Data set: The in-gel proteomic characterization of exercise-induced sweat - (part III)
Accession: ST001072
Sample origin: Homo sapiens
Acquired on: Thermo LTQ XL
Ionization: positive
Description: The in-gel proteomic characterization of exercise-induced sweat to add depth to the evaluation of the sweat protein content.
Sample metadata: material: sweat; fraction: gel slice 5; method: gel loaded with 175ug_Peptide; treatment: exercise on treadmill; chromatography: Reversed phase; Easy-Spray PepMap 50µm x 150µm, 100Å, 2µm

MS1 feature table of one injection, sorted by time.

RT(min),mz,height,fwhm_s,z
14.26,470.887,4.6e3,15,-
14.26,627.823,4.3e3,16,-
14.31,823.764,9.0e3,122,-
14.31,619.807,6.9e3,74,-
14.31,356.071,5.8e3,26,-
14.31,541.791,4.1e3,18,-
14.33,875.745,6.5e3,23,-
14.33,484.853,6.4e3,46,-
14.33,1033.711,6.3e3,66,-
14.33,881.723,5.1e3,9,-
14.33,764.761,5.1e3,102,-
14.33,984.771,4.9e3,12,-
14.36,872.705,5.2e3,52,-
14.36,745.748,5.0e3,11,-
14.36,738.769,4.7e3,16,-
14.36,697.851,4.7e3,11,-
14.36,581.891,4.6e3,54,-
14.40,782.740,2.8e3,18,-
14.43,535.849,6.8e3,108,-
14.43,586.876,6.2e3,72,-
14.43,669.784,6.1e3,27,-
14.43,874.744,5.3e3,39,-
14.43,770.778,4.6e3,24,-
14.43,832.763,4.5e3,19,-
14.43,827.740,4.1e3,17,-
14.48,852.809,5.3e3,18,-
14.48,949.678,5.2e3,15,-
14.48,720.813,5.2e3,28,-
14.48,620.828,4.5e3,19,-
14.48,436.871,3.5e3,11,-
14.51,1017.739,6.1e3,35,-
14.51,718.837,3.9e3,10,-
14.56,750.763,5.9e3,45,-
14.56,442.846,5.0e3,54,-
14.56,676.791,4.2e3,14,-
14.56,405.953,4.1e3,18,-
14.58,639.833,6.3e3,83,-
14.58,494.849,5.7e3,31,-
14.58,801.783,5.2e3,26,-
14.58,1150.698,5.0e3,12,-
